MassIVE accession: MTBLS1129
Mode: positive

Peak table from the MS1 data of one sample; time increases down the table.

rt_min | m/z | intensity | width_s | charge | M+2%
2.60 | 660.490 | 9.3e3 | 2 | 1 | -
2.60 | 679.499 | 9.2e3 | 2 | - | -
2.60 | 770.401 | 8.0e3 | 2 | 1 | -
2.60 | 456.234 | 7.9e3 | 2 | 2 | -
2.60 | 924.875 | 7.8e3 | 2 | - | -
2.60 | 594.187 | 7.1e3 | 2 | 2 | -
2.60 | 924.476 | 6.7e3 | 2 | - | -
2.60 | 661.347 | 6.7e3 | 2 | - | -
2.60 | 678.779 | 6.3e3 | 2 | 1 | -
2.60 | 621.825 | 6.3e3 | 2 | - | -
2.60 | 594.566 | 6.2e3 | 3 | - | -
2.60 | 994.102 | 6.0e3 | 2 | - | -
2.60 | 791.738 | 5.6e3 | 2 | 1 | -
2.60 | 538.430 | 5.2e3 | 2 | - | -
2.60 | 753.395 | 5.0e3 | 3 | - | -
2.60 | 925.078 | 4.8e3 | 2 | - | -
2.60 | 538.288 | 4.4e3 | 3 | - | -
2.60 | 694.930 | 4.1e3 | 2 | - | -
2.60 | 666.195 | 3.8e3 | 2 | - | -
2.61 | 709.651 | 2.3e4 | 2 | 1 | 7
2.61 | 621.449 | 2.3e4 | 2 | - | -
2.61 | 621.196 | 1.8e4 | 2 | 2 | -
2.61 | 827.753 | 1.7e4 | 2 | 1 | -
2.61 | 621.572 | 1.7e4 | 2 | - | -
2.61 | 993.502 | 1.6e4 | 2 | - | -
2.61 | 993.704 | 1.5e4 | 2 | - | -
2.61 | 791.910 | 1.4e4 | 2 | 3 | -
2.61 | 834.415 | 1.3e4 | 2 | 3 | -
2.61 | 670.924 | 1.2e4 | 3 | - | -
2.61 | 782.576 | 1.2e4 | 2 | - | -
2.61 | 671.066 | 1.1e4 | 2 | - | -
2.61 | 993.897 | 1.1e4 | 3 | - | -
2.61 | 993.297 | 1.1e4 | 3 | 1 | -
2.61 | 715.366 | 9.5e3 | 2 | - | -
2.61 | 715.505 | 9.4e3 | 2 | - | -
2.61 | 834.250 | 9.2e3 | 2 | 3 | -
2.61 | 670.782 | 9.2e3 | 2 | - | -
2.61 | 594.435 | 9.2e3 | 3 | - | -
2.61 | 578.556 | 9.0e3 | 2 | - | -
2.61 | 594.315 | 8.9e3 | 3 | - | -
2.61 | 671.208 | 8.6e3 | 1 | - | -
2.61 | 782.411 | 8.5e3 | 2 | 3 | -
2.61 | 578.177 | 8.1e3 | 3 | 2 | -
2.61 | 924.681 | 7.9e3 | 2 | - | -
2.61 | 782.912 | 7.4e3 | 2 | - | -
2.61 | 621.073 | 7.2e3 | 2 | - | -
2.61 | 715.646 | 6.4e3 | 2 | - | -
2.61 | 715.214 | 6.4e3 | 2 | - | -
2.61 | 642.622 | 6.4e3 | 2 | - | -
2.61 | 587.312 | 5.8e3 | 2 | - | -
2.61 | 791.748 | 5.5e3 | 2 | 1 | -
2.61 | 671.353 | 5.0e3 | 3 | - | -
2.61 | 118.065 | 5.0e3 | 2 | - | -
2.61 | 715.789 | 4.9e3 | 2 | - | -
2.61 | 777.056 | 4.8e3 | 2 | 3 | -
2.61 | 993.110 | 4.8e3 | 2 | - | -
2.61 | 950.487 | 4.7e3 | 2 | - | -
2.61 | 587.064 | 4.7e3 | 2 | - | -
2.61 | 840.750 | 4.6e3 | 3 | - | -
2.61 | 749.221 | 4.4e3 | 2 | 3 | -
2.61 | 695.073 | 4.3e3 | 2 | - | -
2.61 | 798.402 | 4.3e3 | 1 | - | -
2.61 | 776.885 | 4.2e3 | 2 | 3 | -
2.61 | 621.949 | 4.1e3 | 2 | - | -
2.61 | 642.767 | 3.8e3 | 3 | - | -
2.61 | 938.884 | 3.6e3 | 2 | - | -
2.61 | 652.804 | 1.5e4 | 2 | 2 | -
2.61 | 993.305 | 9.2e3 | 3 | 1 | -
2.61 | 993.909 | 7.6e3 | 3 | - | -
2.61 | 642.478 | 6.9e3 | 3 | - | -
2.61 | 448.189 | 4.9e3 | 2 | - | -
2.61 | 431.259 | 4.2e3 | 2 | - | -
2.61 | 695.215 | 3.8e3 | 2 | - | -
2.61 | 834.079 | 3.7e3 | 2 | - | -
2.62 | 745.413 | 1.6e4 | 2 | 1 | -
2.62 | 392.189 | 9.1e3 | 2 | 2 | -
2.62 | 373.214 | 8.0e3 | 2 | 2 | -
2.62 | 409.217 | 3.6e3 | 3 | - | -
2.63 | 383.896 | 6.6e3 | 2 | 3 | -
2.63 | 575.334 | 5.1e3 | 2 | 2 | -
2.63 | 457.052 | 4.7e3 | 3 | - | -
2.63 | 574.497 | 4.5e3 | 2 | - | -
2.63 | 574.696 | 4.4e3 | 2 | - | -
2.63 | 570.809 | 4.3e3 | 2 | - | -
2.63 | 677.789 | 5.8e3 | 2 | - | -
2.63 | 456.648 | 5.3e3 | 2 | - | -
2.63 | 677.927 | 3.8e3 | 2 | - | -
2.63 | 646.915 | 3.8e3 | 2 | - | -
2.64 | 507.936 | 1.4e4 | 2 | 3 | -
2.64 | 320.124 | 1.2e4 | 2 | - | -
2.64 | 677.498 | 7.9e3 | 2 | - | -
2.64 | 609.315 | 7.8e3 | 2 | - | -
2.64 | 507.769 | 7.2e3 | 2 | 3 | -
2.64 | 677.644 | 6.5e3 | 2 | - | -
2.64 | 609.518 | 6.2e3 | 2 | - | -
2.64 | 677.353 | 5.6e3 | 2 | - | -
2.64 | 456.850 | 5.4e3 | 2 | - | -
2.64 | 790.083 | 5.4e3 | 2 | 3 | -
2.64 | 790.242 | 5.2e3 | 2 | 3 | -
2.64 | 646.627 | 4.5e3 | 2 | - | -
2.64 | 592.938 | 4.3e3 | 2 | - | -
2.64 | 754.232 | 4.2e3 | 2 | - | -
2.64 | 592.811 | 4.2e3 | 2 | - | -
2.64 | 609.123 | 4.2e3 | 2 | - | -
2.64 | 435.372 | 4.0e3 | 2 | - | -
2.64 | 609.718 | 3.8e3 | 2 | - | -
2.64 | 435.802 | 3.6e3 | 2 | - | -
2.64 | 350.111 | 8.2e3 | 2 | 2 | -
2.64 | 519.773 | 6.5e3 | 2 | 3 | -
2.64 | 390.605 | 6.2e3 | 2 | - | -
2.64 | 623.525 | 4.2e3 | 2 | - | -
2.64 | 519.605 | 3.6e3 | 2 | 2 | -
2.65 | 390.803 | 6.8e3 | 2 | - | -
2.65 | 118.122 | 5.3e3 | 3 | - | -
2.65 | 391.004 | 4.4e3 | 2 | - | -
2.65 | 360.213 | 5.8e3 | 2 | - | -
2.65 | 488.252 | 5.2e3 | 3 | - | -
2.66 | 388.253 | 2.7e4 | 2 | 1 | -
2.66 | 371.226 | 1.4e4 | 2 | - | -
2.66 | 593.706 | 4.8e3 | 2 | - | -
2.67 | 593.907 | 5.6e3 | 3 | - | -
2.67 | 594.107 | 5.0e3 | 3 | - | -
2.67 | 571.095 | 4.9e3 | 2 | - | -
2.67 | 571.297 | 4.3e3 | 2 | - | -
2.67 | 494.020 | 4.8e3 | 2 | 2 | -
2.67 | 494.268 | 4.6e3 | 3 | - | -
2.67 | 126.990 | 4.6e3 | 3 | - | -
2.67 | 667.091 | 4.4e3 | 2 | - | -
2.68 | 118.065 | 5.3e3 | 5 | - | -
2.68 | 377.144 | 5.5e3 | 2 | - | -
2.69 | 543.615 | 1.6e4 | 2 | 3 | -
2.69 | 272.186 | 1.5e4 | 3 | - | -
2.69 | 450.501 | 1.1e4 | 3 | 2 | -
2.69 | 605.310 | 6.3e3 | 2 | 2 | -
2.69 | 257.979 | 5.0e3 | 1 | - | -
2.69 | 336.195 | 4.4e3 | 2 | - | -
2.69 | 599.995 | 4.3e3 | 3 | 3 | -
2.69 | 417.453 | 3.9e3 | 2 | 2 | -
2.69 | 606.836 | 3.7e3 | 5 | 2 | -
2.69 | 450.252 | 1.3e4 | 3 | 2 | -
2.69 | 328.160 | 1.1e4 | 2 | 2 | -
2.69 | 231.904 | 4.9e3 | 3 | - | -
2.70 | 778.382 | 1.3e4 | 3 | - | -
2.70 | 543.622 | 1.1e4 | 3 | 3 | -
2.70 | 215.125 | 8.8e3 | 3 | - | -
2.70 | 218.977 | 4.2e3 | 4 | - | -
2.70 | 777.887 | 2.9e4 | 2 | - | -
2.70 | 777.632 | 1.7e4 | 2 | 2 | -
2.70 | 506.625 | 7.7e3 | 3 | 3 | -
2.70 | 766.361 | 6.6e3 | 2 | 1 | -
2.70 | 830.601 | 5.8e3 | 3 | - | -
2.70 | 787.364 | 5.7e3 | 2 | - | -
2.70 | 830.398 | 5.4e3 | 3 | - | -
2.70 | 787.618 | 4.7e3 | 2 | - | -
2.70 | 830.199 | 4.5e3 | 3 | - | -
2.70 | 793.387 | 4.0e3 | 2 | - | -
2.70 | 957.946 | 3.8e3 | 2 | - | -
2.70 | 766.961 | 3.8e3 | 2 | - | -
2.70 | 207.123 | 3.8e3 | 2 | - | -
2.71 | 758.771 | 2.7e4 | 2 | 1 | -
2.71 | 759.172 | 2.6e4 | 2 | - | -
2.71 | 948.462 | 1.6e4 | 2 | 1 | -
2.71 | 759.373 | 1.5e4 | 2 | - | -
2.71 | 948.210 | 1.3e4 | 2 | 2 | -
2.71 | 147.091 | 1.2e4 | 4 | - | -
2.71 | 758.574 | 1.2e4 | 2 | 1 | -
2.71 | 948.965 | 7.7e3 | 3 | - | -
2.71 | 766.563 | 6.7e3 | 2 | - | -
2.71 | 461.262 | 6.6e3 | 2 | - | -
2.71 | 461.014 | 6.5e3 | 2 | 2 | -
2.71 | 766.760 | 5.9e3 | 2 | - | -
2.71 | 330.201 | 5.1e3 | 2 | - | -
2.71 | 947.957 | 5.0e3 | 2 | - | -
2.71 | 279.092 | 8.5e3 | 70 | 1 | -
2.72 | 541.227 | 1.5e4 | 2 | 1 | -
2.72 | 346.197 | 9.3e3 | 2 | - | -
2.72 | 486.421 | 6.9e3 | 2 | 3 | -
2.72 | 729.368 | 4.7e3 | 2 | - | -
2.72 | 344.130 | 3.7e3 | 2 | - | -
2.72 | 583.700 | 1.1e4 | 2 | - | -
2.72 | 486.590 | 1.1e4 | 2 | 3 | -
2.72 | 583.897 | 8.8e3 | 3 | - | -
2.72 | 511.759 | 8.7e3 | 2 | - | -
2.72 | 583.500 | 8.1e3 | 2 | 1 | -
2.72 | 511.508 | 7.6e3 | 2 | 2 | -
2.72 | 584.101 | 5.6e3 | 1 | - | -
2.72 | 516.305 | 4.5e3 | 2 | 2 | -
2.73 | 405.175 | 1.2e4 | 2 | 1 | -
2.73 | 736.166 | 8.5e3 | 3 | - | -
2.73 | 257.975 | 4.6e3 | 13 | - | -
2.73 | 919.946 | 4.5e3 | 2 | - | -
2.73 | 736.557 | 4.2e3 | 2 | - | -
2.73 | 681.681 | 4.2e3 | 2 | 3 | -
2.73 | 735.761 | 3.6e3 | 2 | - | -
2.73 | 649.304 | 3.6e3 | 2 | - | -
2.73 | 236.070 | 3.6e3 | 5 | - | -
2.73 | 491.933 | 1.1e4 | 2 | 3 | -
2.73 | 272.936 | 6.9e3 | 3 | - | -
2.73 | 736.359 | 6.4e3 | 3 | - | -
2.73 | 236.999 | 5.2e3 | 30 | - | -
